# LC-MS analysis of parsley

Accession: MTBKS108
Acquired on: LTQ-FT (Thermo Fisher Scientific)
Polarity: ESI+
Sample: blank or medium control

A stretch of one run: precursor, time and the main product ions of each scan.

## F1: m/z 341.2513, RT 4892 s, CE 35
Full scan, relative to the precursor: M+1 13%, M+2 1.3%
109.0259 (2), 120.9672 (4), 135.0549 (4), 146.9814 (2), 149.0296 (2), 160.9708 (3), 175.1527 (2), 231.2359 (2), 247.2354 (5), 305.3243 (2), 323.2913 (100)

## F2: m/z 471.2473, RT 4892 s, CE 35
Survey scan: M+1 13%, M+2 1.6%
176.9260 (4), 194.9386 (5), 217.9505 (51), 219.9955 (5), 256.1757 (4), 326.8116 (3), 413.2724 (5), 415.3351 (5), 425.0374 (9), 430.1947 (100), 435.2984 (3), 447.4616 (31), 448.1348 (15), 453.3775 (17)

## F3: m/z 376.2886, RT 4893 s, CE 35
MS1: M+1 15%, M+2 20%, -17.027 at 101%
123.9873 (23), 152.9943 (25), 182.1169 (23), 226.0248 (23), 279.2936 (23), 315.3130 (28), 327.2104 (48), 332.2751 (27), 334.2680 (42), 345.3052 (50), 348.4209 (20), 358.4104 (100), 359.1061 (82), 366.6505 (28)

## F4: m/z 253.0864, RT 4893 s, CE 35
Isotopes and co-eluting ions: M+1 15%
129.0611 (13), 136.9386 (6), 151.0370 (100), 167.0215 (11), 168.9215 (11), 181.0671 (6), 189.1439 (10), 197.1548 (17), 211.0589 (12), 217.2153 (13), 225.1469 (22), 232.2205 (21), 235.1283 (92), 238.1273 (16)

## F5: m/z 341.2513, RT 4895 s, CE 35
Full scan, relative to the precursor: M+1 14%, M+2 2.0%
120.8945 (3), 135.0963 (4), 149.0926 (2), 231.0839 (2), 247.3130 (5), 305.2645 (2), 323.2730 (100)

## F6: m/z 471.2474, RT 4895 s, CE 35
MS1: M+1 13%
176.9326 (8), 217.9456 (79), 233.8239 (4), 299.7471 (2), 384.2133 (5), 415.3327 (6), 425.3506 (5), 430.0680 (100), 447.3253 (11), 448.1179 (2), 453.2975 (27)

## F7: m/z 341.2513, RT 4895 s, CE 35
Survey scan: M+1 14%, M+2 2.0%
247.2703 (3), 307.2896 (8), 324.3416 (26), 325.2693 (100)

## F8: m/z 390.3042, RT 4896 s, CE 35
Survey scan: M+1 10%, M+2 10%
341.2747 (100), 358.7431 (3), 359.3999 (9)

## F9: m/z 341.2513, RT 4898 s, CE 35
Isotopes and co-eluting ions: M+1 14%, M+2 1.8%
120.9867 (4), 135.0763 (4), 147.0163 (2), 149.1426 (2), 161.0692 (2), 217.1856 (2), 231.1326 (2), 247.2661 (6), 305.3067 (3), 323.2902 (100)

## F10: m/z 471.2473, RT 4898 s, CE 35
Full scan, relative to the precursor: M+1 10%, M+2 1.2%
193.1958 (7), 217.9873 (55), 219.1688 (3), 287.0452 (5), 343.2825 (5), 350.2890 (6), 412.3816 (3), 415.4651 (3), 423.7404 (3), 430.1850 (100), 447.7126 (17), 452.7221 (5), 453.3885 (12), 455.2933 (3)

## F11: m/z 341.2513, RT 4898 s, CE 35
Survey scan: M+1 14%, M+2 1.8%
247.1867 (2), 307.3689 (8), 325.2800 (100)

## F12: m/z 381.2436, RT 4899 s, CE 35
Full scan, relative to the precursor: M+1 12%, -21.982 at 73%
339.9929 (6), 353.3507 (3), 362.7000 (6), 363.3341 (100), 372.2132 (3)

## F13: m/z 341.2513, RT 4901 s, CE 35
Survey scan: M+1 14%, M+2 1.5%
247.2356 (2), 307.2340 (7), 325.3819 (100)

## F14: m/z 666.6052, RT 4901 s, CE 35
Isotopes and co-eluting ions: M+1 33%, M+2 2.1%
209.9498 (21), 340.2561 (26), 376.2638 (33), 491.4459 (24), 505.4062 (35), 526.1174 (50), 602.1960 (33), 617.2021 (48), 647.5635 (21), 648.6508 (100), 649.3829 (25), 651.0734 (28), 656.6740 (69), 661.3134 (62)

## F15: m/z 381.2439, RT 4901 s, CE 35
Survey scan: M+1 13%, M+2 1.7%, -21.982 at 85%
362.7435 (10), 363.3913 (100), 371.6853 (3)

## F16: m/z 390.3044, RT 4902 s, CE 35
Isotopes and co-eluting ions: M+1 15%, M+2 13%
341.3307 (100), 359.1891 (9)

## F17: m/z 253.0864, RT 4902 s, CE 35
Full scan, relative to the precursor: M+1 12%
94.9856 (11), 108.9601 (6), 129.0806 (12), 150.9908 (100), 179.1926 (12), 195.1575 (12), 197.1991 (31), 209.0309 (9), 211.2127 (17), 217.2245 (11), 225.1468 (34), 231.9219 (20), 235.2648 (42), 238.2155 (25)

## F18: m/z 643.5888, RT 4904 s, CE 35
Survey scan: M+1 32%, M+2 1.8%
288.2540 (26), 469.8489 (49), 483.2228 (24), 497.4335 (24), 556.0331 (22), 558.4970 (17), 562.5818 (24), 563.8907 (33), 566.3405 (52), 588.7490 (15), 608.4601 (24), 611.7556 (15), 614.8582 (15), 625.5518 (100)

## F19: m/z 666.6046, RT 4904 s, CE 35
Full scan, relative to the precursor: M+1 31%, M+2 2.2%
339.3759 (29), 386.3828 (10), 529.1999 (10), 567.4941 (14), 585.0972 (15), 588.6831 (18), 592.8574 (8), 612.6530 (11), 615.9528 (12), 625.8858 (21), 634.9958 (18), 648.6248 (100), 649.6094 (27), 657.9528 (14)

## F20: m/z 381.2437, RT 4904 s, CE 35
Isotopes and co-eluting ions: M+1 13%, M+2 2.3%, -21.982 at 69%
340.0554 (6), 363.2736 (100), 364.0946 (2)

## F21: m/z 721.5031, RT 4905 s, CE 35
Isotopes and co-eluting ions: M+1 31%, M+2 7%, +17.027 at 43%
401.0164 (34), 442.0012 (21), 482.8388 (22), 591.1890 (34), 606.4178 (32), 635.0548 (36), 639.2636 (23), 655.9428 (19), 675.1800 (49), 677.6620 (51), 683.5509 (34), 698.2004 (17), 702.7175 (100)

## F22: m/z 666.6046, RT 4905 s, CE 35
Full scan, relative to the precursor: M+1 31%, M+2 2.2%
365.2432 (57), 417.5092 (24), 445.2474 (28), 449.3192 (30), 538.2822 (60), 583.9325 (26), 585.9272 (54), 617.3188 (32), 619.3077 (32), 621.1358 (32), 625.4577 (26), 638.7846 (54), 648.7480 (100), 649.5037 (96)

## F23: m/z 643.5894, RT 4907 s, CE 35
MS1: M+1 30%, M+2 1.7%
233.0752 (29), 392.1121 (27), 409.4317 (27), 425.5007 (39), 451.3141 (37), 454.3343 (37), 502.0508 (32), 507.1585 (19), 561.7771 (39), 583.2206 (44), 625.3205 (100), 625.9643 (39), 626.6312 (24)

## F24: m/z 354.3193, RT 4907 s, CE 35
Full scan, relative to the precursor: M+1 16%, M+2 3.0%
295.1544 (8), 313.2186 (100), 331.1148 (50), 336.3115 (13)

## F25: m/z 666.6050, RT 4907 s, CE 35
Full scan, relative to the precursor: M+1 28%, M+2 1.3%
245.2384 (58), 279.2095 (26), 309.3054 (28), 399.4271 (26), 525.6478 (32), 586.4848 (35), 593.0878 (34), 593.7205 (28), 603.7647 (43), 619.9946 (46), 621.2313 (29), 639.0197 (31), 648.1727 (64), 649.0344 (100)

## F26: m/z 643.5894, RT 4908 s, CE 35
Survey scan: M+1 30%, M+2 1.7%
224.1236 (24), 367.3311 (20), 369.6962 (32), 510.5414 (26), 545.6303 (28), 626.2303 (100), 626.9290 (55)

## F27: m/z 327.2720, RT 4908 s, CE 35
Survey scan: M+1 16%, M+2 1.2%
108.9980 (3), 144.1537 (3), 154.9848 (3), 184.1159 (3), 213.2328 (4), 249.2985 (3), 250.2950 (3), 282.2258 (5), 291.2624 (5), 292.3022 (3), 297.2623 (3), 309.2558 (33), 310.2470 (100), 311.2106 (3)

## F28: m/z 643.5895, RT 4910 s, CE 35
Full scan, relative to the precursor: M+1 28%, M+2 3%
279.1250 (50), 295.2737 (50), 317.1037 (47), 380.9788 (32), 391.4672 (26), 453.1205 (88), 455.2336 (54), 530.2873 (47), 545.6765 (38), 576.1743 (50), 581.2969 (41), 585.4902 (38), 625.5404 (100), 626.3795 (68)

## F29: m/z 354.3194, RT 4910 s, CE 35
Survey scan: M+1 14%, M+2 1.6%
295.2406 (9), 313.1987 (100), 326.3543 (21), 331.1501 (52), 336.3275 (11)

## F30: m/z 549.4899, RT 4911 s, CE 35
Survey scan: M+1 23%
239.0546 (53), 254.9949 (12), 269.3065 (15), 311.3739 (12), 451.5249 (26), 461.5032 (20), 503.2012 (20), 504.1830 (15), 513.4445 (12), 526.2487 (25), 530.6450 (32), 531.4831 (100), 534.6292 (14), 539.7414 (15)

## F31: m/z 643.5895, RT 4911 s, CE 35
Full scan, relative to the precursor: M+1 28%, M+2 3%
219.2328 (30), 495.3013 (39), 523.1964 (28), 541.2906 (33), 546.4761 (24), 573.3290 (42), 607.7982 (55), 612.5189 (35), 617.0508 (26), 621.4321 (30), 623.2178 (55), 626.0808 (100), 626.7722 (30), 627.7358 (39)

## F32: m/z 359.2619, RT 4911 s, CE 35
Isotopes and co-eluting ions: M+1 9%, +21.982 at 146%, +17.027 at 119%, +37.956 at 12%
173.0080 (4), 251.3027 (16), 255.2440 (2), 265.0659 (3), 294.3234 (4), 301.2691 (2), 312.9541 (3), 315.3224 (3), 328.2173 (4), 340.6962 (81), 341.4130 (100)

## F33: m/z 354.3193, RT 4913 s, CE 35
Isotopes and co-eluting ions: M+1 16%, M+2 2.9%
295.2923 (7), 312.6698 (7), 313.3416 (100), 331.0632 (52), 336.2933 (18)

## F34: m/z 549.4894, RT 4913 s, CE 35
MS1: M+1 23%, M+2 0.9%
205.8325 (18), 254.9315 (27), 295.3585 (21), 309.8162 (24), 311.0728 (84), 313.3642 (26), 491.5246 (38), 504.2285 (52), 508.4780 (36), 509.4955 (34), 512.6912 (23), 513.5930 (19), 525.1993 (23), 531.1817 (100)

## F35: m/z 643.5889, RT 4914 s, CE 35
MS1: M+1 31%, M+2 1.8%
413.3257 (31), 495.1402 (31), 517.0458 (28), 554.1602 (69), 557.9109 (68), 597.8632 (50), 599.5536 (29), 603.2014 (26), 608.4542 (45), 624.8647 (28), 625.9637 (69), 626.7267 (100), 627.5155 (45), 635.0786 (95)

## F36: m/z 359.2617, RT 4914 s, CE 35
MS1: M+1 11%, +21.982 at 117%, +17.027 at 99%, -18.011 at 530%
139.0435 (3), 233.1226 (2), 247.1522 (8), 332.1693 (2), 341.3675 (100), 349.7319 (3)

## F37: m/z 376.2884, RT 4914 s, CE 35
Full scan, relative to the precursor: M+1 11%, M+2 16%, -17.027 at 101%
188.1815 (12), 259.1588 (6), 262.9629 (15), 315.3012 (14), 327.3843 (100), 330.0557 (8), 331.3649 (6), 334.8207 (24), 341.2699 (83), 352.7754 (10), 358.2893 (76), 359.3276 (50), 366.7649 (19)

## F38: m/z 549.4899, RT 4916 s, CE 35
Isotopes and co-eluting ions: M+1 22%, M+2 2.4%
237.2517 (10), 239.1808 (12), 281.1727 (5), 399.4460 (8), 434.9275 (7), 460.0063 (7), 487.4794 (5), 505.1060 (5), 507.7584 (9), 517.6908 (5), 519.1964 (13), 521.3572 (12), 531.2188 (100), 539.8823 (31)

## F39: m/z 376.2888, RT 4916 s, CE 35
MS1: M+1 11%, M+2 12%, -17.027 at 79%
195.0518 (11), 203.8792 (10), 278.2090 (12), 279.2224 (12), 285.2634 (13), 288.1075 (14), 289.0987 (9), 309.2545 (10), 313.0872 (14), 327.3420 (41), 334.9483 (37), 346.2292 (17), 358.2621 (100), 359.0309 (23)

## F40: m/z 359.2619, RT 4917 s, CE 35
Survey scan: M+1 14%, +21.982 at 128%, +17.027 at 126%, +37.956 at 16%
247.0609 (7), 263.0690 (2), 265.2739 (9), 276.1641 (3), 296.1672 (4), 313.6874 (5), 315.2535 (4), 318.1660 (5), 340.6555 (85), 341.4218 (100), 350.0665 (5)

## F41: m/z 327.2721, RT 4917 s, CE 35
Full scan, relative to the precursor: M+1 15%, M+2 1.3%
129.8751 (3), 142.8733 (5), 155.0861 (5), 157.0949 (2), 169.1756 (3), 213.1331 (4), 214.1179 (5), 228.1414 (8), 250.2960 (9), 268.1834 (2), 282.2864 (4), 297.1515 (4), 310.2945 (100), 311.2610 (4)

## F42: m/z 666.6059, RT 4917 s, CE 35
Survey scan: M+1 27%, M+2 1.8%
273.3183 (16), 336.3372 (15), 337.2373 (13), 411.4027 (12), 495.2886 (13), 569.9619 (13), 573.8611 (15), 593.5995 (26), 620.0568 (17), 635.3405 (34), 639.7245 (16), 644.6864 (23), 648.9179 (47), 649.5331 (100)

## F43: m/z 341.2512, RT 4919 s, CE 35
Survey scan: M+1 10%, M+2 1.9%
120.9381 (3), 135.0726 (4), 147.0316 (2), 161.0357 (3), 245.2500 (3), 247.2678 (6), 305.2911 (3), 323.2816 (100)

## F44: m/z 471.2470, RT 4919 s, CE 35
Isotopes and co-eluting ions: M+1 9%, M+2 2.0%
176.9378 (8), 217.8913 (61), 237.2340 (3), 345.2621 (7), 383.9052 (7), 395.7948 (4), 417.2075 (4), 423.3795 (5), 425.0980 (6), 430.1338 (100), 447.0858 (9), 447.9021 (32), 453.3100 (17), 469.1146 (3)

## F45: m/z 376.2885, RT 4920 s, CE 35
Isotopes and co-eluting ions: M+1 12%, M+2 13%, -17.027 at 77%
151.0484 (15), 236.0976 (16), 291.1617 (16), 305.7124 (19), 316.1361 (15), 327.2915 (100), 334.9095 (21), 340.3857 (17), 341.2665 (71), 344.9811 (45), 357.1568 (26), 358.3390 (84), 359.0798 (28), 364.3716 (16)

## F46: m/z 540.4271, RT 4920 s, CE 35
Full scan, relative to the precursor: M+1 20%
283.2799 (11), 340.3558 (100), 366.4286 (3), 422.4312 (3)

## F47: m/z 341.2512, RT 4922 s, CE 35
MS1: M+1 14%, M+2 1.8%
109.0486 (2), 121.0687 (4), 135.0810 (5), 149.1027 (2), 247.2542 (6), 305.2605 (3), 323.2693 (100)

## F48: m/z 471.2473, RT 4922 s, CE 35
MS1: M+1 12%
176.9605 (9), 217.9444 (44), 300.1887 (3), 335.2191 (3), 365.3139 (3), 384.2823 (3), 412.4029 (3), 415.3914 (5), 430.1085 (100), 435.2058 (3), 439.2596 (6), 447.3299 (18), 448.1230 (5), 453.0439 (14)

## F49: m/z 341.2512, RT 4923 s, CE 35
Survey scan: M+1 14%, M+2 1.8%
109.0783 (3), 247.2447 (2), 307.3202 (7), 315.3618 (3), 325.2828 (100)

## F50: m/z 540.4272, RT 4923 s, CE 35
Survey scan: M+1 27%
283.2646 (6), 340.3793 (100), 522.5272 (2)

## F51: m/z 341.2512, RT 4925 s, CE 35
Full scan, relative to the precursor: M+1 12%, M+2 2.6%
120.9199 (4), 135.0219 (4), 161.0090 (3), 231.0350 (3), 247.2800 (5), 323.3360 (100)

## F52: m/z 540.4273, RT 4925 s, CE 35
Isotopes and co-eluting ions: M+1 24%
241.0968 (15), 283.3480 (100), 300.1646 (9), 302.0082 (4), 323.9960 (4), 366.3508 (34), 382.6635 (4), 424.7159 (5), 486.4024 (5), 498.6795 (6), 512.3203 (4), 522.1462 (21), 523.0060 (10), 523.6646 (10)

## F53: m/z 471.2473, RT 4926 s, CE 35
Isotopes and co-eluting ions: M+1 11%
177.2238 (5), 217.2780 (3), 217.9646 (50), 310.2253 (3), 410.5042 (3), 411.2336 (5), 412.2425 (5), 413.0214 (6), 415.2148 (4), 430.1647 (100), 446.9179 (3), 447.6579 (23), 453.2799 (12), 453.9427 (3)

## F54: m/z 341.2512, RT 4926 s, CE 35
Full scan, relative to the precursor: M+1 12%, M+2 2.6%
247.1675 (2), 307.3093 (5), 325.2793 (100)

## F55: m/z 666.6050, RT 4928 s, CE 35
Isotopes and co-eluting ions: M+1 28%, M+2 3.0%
225.1167 (29), 253.9855 (23), 329.2101 (26), 349.2715 (13), 353.1766 (21), 389.9477 (26), 393.2839 (16), 465.4134 (85), 506.0585 (21), 584.7782 (21), 606.3088 (18), 619.8080 (27), 648.3442 (100), 649.4474 (22)

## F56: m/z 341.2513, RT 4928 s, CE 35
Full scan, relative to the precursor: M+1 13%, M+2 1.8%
109.0329 (2), 247.2244 (2), 301.3577 (2), 307.3269 (8), 325.2795 (100)

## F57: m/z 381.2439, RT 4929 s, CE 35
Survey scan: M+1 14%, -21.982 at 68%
209.2230 (3), 335.1924 (5), 339.7656 (8), 363.1836 (100), 364.2411 (5), 372.2305 (4)

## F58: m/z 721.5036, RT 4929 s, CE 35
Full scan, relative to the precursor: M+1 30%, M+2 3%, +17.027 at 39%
505.0153 (43), 513.3840 (53), 540.2940 (66), 619.0644 (60), 622.6613 (61), 660.6465 (29), 671.6701 (27), 688.5396 (70), 692.8378 (37), 697.7938 (100), 705.6226 (40)

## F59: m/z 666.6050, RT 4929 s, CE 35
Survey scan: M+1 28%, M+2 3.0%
225.1089 (9), 308.9844 (7), 433.1353 (8), 453.2324 (9), 465.3917 (100), 466.3353 (10), 479.0242 (8), 483.4265 (15), 621.3356 (8), 622.4775 (16), 623.5739 (6), 640.0881 (14), 649.6080 (44), 657.2007 (8)

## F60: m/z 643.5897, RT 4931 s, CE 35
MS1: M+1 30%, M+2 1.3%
364.2437 (16), 461.6788 (14), 474.4883 (23), 485.0160 (20), 503.4565 (20), 511.1187 (16), 520.9907 (13), 597.1115 (13), 602.1396 (15), 611.3743 (16), 625.2619 (100), 625.9234 (18), 630.3669 (19), 634.8519 (21)

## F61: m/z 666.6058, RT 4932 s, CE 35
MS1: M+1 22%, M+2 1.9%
400.2545 (30), 409.3606 (34), 437.4832 (34), 465.2476 (86), 533.6766 (30), 537.4517 (32), 568.5543 (64), 602.8110 (28), 603.6442 (61), 609.3972 (26), 631.0806 (50), 643.9177 (41), 648.7751 (100), 658.0773 (39)

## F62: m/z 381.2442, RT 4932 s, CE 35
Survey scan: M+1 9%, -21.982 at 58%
293.2021 (3), 335.1198 (5), 339.8513 (6), 363.2074 (100), 372.1601 (3)

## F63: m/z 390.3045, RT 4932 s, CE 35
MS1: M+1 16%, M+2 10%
341.2729 (100), 359.0999 (11), 372.2383 (3)

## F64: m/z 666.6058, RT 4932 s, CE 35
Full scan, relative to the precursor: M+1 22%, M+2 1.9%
225.1958 (25), 285.0013 (10), 402.3408 (9), 465.3737 (100), 483.4640 (9), 531.1887 (9), 552.3217 (9), 569.7546 (10), 573.4859 (9), 606.5146 (9), 610.5184 (13), 631.7905 (12), 649.4348 (35), 650.0480 (9)

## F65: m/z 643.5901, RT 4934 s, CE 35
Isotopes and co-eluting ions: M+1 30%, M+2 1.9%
319.8896 (47), 330.9678 (42), 409.9871 (52), 441.2065 (29), 494.1207 (29), 555.4857 (29), 569.1789 (29), 572.7887 (44), 601.8483 (29), 625.2049 (98), 626.3131 (100), 630.4638 (38), 636.1630 (83), 641.3497 (49)

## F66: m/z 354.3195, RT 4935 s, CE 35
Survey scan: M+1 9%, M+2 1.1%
295.3147 (6), 313.2965 (100), 331.1267 (51), 336.4158 (13)

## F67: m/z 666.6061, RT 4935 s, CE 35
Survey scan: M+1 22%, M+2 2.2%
349.2051 (66), 358.1783 (56), 389.3552 (56), 434.4776 (41), 465.5346 (80), 539.7668 (90), 568.9118 (38), 595.6542 (31), 612.0797 (73), 639.0579 (52), 644.9514 (87), 648.3953 (100), 649.4064 (52), 652.2501 (45)

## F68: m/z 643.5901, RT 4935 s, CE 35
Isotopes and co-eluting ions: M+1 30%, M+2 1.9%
413.6767 (43), 416.1975 (20), 500.4451 (16), 525.7006 (29), 554.0975 (33), 562.9304 (37), 584.1732 (28), 612.6084 (24), 623.4423 (22), 626.4378 (93), 627.4681 (100)

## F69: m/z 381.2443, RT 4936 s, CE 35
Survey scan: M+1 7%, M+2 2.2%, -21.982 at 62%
241.1236 (3), 335.3082 (2), 339.9681 (6), 363.2880 (100), 371.8395 (2)

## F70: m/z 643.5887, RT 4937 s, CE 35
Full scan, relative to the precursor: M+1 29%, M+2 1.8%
267.1745 (49), 290.9872 (62), 342.1932 (33), 393.3273 (29), 428.6947 (32), 441.4924 (73), 446.2775 (28), 503.3361 (29), 543.3948 (38), 572.8825 (23), 608.5301 (27), 625.3500 (100), 629.6651 (51), 633.7750 (47)

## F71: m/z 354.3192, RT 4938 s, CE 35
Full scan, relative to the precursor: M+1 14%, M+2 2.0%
295.2071 (9), 313.2594 (100), 331.0361 (53), 336.3207 (10)

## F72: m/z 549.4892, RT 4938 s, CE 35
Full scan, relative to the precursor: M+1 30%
239.0550 (34), 255.1170 (36), 311.3571 (51), 452.0693 (59), 459.4165 (26), 469.2892 (38), 489.7795 (30), 503.4473 (97), 513.4363 (77), 521.6459 (50), 525.8441 (83), 530.7311 (100), 531.4039 (39), 532.2386 (49)

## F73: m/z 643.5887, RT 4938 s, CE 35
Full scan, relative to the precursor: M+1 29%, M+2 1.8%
376.3952 (26), 398.3586 (35), 417.2413 (29), 451.0178 (22), 523.3513 (55), 540.7292 (50), 567.3737 (33), 580.8586 (22), 581.5809 (31), 583.8052 (26), 597.9506 (24), 620.2571 (22), 626.6587 (100), 627.3756 (63)

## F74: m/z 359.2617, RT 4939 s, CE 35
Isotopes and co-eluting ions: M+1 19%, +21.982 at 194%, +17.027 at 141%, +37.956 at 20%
106.0282 (10), 133.0305 (9), 135.0849 (13), 151.1222 (12), 154.8409 (9), 197.1317 (11), 200.8790 (13), 251.2833 (100), 267.1006 (10), 293.2098 (9), 302.3357 (12), 323.2078 (8), 327.2783 (7), 349.7163 (14)

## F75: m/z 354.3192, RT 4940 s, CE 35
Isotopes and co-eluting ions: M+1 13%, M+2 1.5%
295.2738 (5), 313.2725 (100), 331.0250 (50), 336.3386 (9)

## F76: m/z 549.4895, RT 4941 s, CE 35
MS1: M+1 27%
237.2160 (17), 239.1849 (40), 296.1759 (13), 313.3298 (33), 487.9245 (22), 489.8538 (16), 502.9859 (24), 505.7142 (15), 521.2292 (42), 521.8375 (27), 526.5696 (23), 530.9658 (100), 531.6763 (38), 539.9621 (22)

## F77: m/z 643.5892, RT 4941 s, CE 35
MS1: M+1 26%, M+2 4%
321.0043 (14), 397.4832 (22), 415.4005 (17), 490.2381 (13), 563.2023 (31), 581.8880 (14), 584.2065 (17), 594.2443 (17), 608.6625 (28), 610.4855 (14), 614.1643 (13), 626.5123 (100), 627.3503 (14), 636.7157 (19)

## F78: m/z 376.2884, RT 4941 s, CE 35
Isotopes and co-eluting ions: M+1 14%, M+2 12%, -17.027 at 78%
129.0032 (23), 327.2581 (39), 331.3768 (26), 332.1699 (37), 335.1582 (32), 341.3167 (71), 345.0379 (26), 351.9804 (24), 353.4366 (19), 355.9088 (40), 357.1762 (22), 358.4449 (96), 359.1775 (100), 365.2592 (23)

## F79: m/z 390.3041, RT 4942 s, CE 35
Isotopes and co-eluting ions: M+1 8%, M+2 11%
341.3480 (100), 355.2150 (3), 359.2083 (8), 369.4525 (3), 372.3235 (4)

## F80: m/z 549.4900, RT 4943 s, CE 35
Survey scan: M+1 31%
239.2104 (46), 288.1799 (13), 310.3762 (12), 311.2225 (12), 352.1402 (13), 473.6957 (11), 488.7886 (11), 491.3607 (18), 503.4307 (48), 513.0339 (23), 530.6776 (26), 531.3038 (100), 532.4018 (13), 546.7007 (12)

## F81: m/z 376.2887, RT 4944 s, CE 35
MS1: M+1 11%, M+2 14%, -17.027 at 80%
261.2329 (9), 273.2577 (15), 313.3538 (16), 320.2020 (13), 327.2509 (70), 328.7455 (11), 331.3805 (26), 335.0162 (23), 341.2755 (78), 345.0432 (11), 348.2278 (15), 358.3187 (100), 359.3520 (13), 366.8616 (15)

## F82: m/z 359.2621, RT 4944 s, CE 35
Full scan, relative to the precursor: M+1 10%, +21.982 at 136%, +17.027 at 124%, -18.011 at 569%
251.2791 (16), 255.1983 (3), 289.0638 (2), 315.1470 (4), 317.9291 (4), 323.2279 (3), 331.4075 (2), 332.3168 (2), 341.4012 (100)

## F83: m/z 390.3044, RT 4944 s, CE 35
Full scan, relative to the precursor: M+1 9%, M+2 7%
341.3130 (100), 349.0688 (4), 358.9518 (7), 372.2427 (8)

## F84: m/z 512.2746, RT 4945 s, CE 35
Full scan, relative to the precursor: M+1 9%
228.2276 (9), 238.2477 (11), 261.1209 (12), 295.2505 (16), 349.2272 (8), 412.1839 (15), 439.2862 (10), 447.5316 (11), 451.0486 (15), 466.5682 (16), 477.2910 (13), 493.0772 (17), 494.4946 (100), 502.6698 (16)

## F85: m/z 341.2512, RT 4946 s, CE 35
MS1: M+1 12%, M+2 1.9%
109.0590 (2), 121.0266 (4), 135.0793 (4), 149.0595 (3), 161.0372 (2), 217.1544 (3), 231.2222 (3), 245.2758 (2), 247.3020 (6), 305.3126 (2), 323.2915 (100)

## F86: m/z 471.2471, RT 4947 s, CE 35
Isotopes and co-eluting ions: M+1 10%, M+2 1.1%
176.8817 (4), 194.9574 (3), 218.0104 (46), 283.0132 (3), 286.0626 (4), 309.0985 (2), 342.8427 (3), 358.9590 (3), 384.4534 (3), 411.2789 (2), 430.2461 (100), 447.9182 (15), 453.4483 (9), 454.7484 (4)

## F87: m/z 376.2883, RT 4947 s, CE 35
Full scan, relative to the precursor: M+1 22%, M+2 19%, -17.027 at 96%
198.0453 (8), 204.1686 (11), 242.2551 (13), 255.9258 (17), 272.1809 (25), 309.2422 (7), 330.4104 (9), 332.0664 (28), 341.3798 (54), 348.2262 (14), 356.7327 (22), 358.2707 (100), 359.1593 (49)

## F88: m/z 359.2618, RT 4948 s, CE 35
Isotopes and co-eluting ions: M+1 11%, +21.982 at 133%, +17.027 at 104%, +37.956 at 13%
135.1309 (6), 226.7377 (7), 229.0896 (7), 251.2978 (100), 265.3200 (29), 275.1694 (9), 277.3065 (5), 296.3008 (21), 299.2297 (5), 313.2493 (14), 314.3616 (10), 317.8625 (7), 323.2492 (27), 330.0749 (6)

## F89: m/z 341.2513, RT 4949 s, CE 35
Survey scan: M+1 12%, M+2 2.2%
108.9414 (2), 121.0425 (4), 135.0666 (5), 149.0598 (2), 160.9914 (2), 175.0168 (2), 217.1109 (3), 245.1559 (2), 247.2445 (6), 299.2397 (2), 305.2941 (3), 323.3557 (100)

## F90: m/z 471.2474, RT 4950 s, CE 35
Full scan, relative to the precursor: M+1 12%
176.8458 (9), 218.0052 (49), 233.9185 (5), 283.2557 (5), 292.7799 (4), 298.2344 (5), 335.1275 (3), 361.1607 (3), 421.3782 (6), 425.3919 (3), 430.1121 (100), 446.7071 (11), 454.5016 (3), 462.5236 (8)

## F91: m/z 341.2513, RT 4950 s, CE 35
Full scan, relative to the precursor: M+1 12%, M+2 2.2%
175.0006 (2), 307.1848 (7), 325.3109 (100)
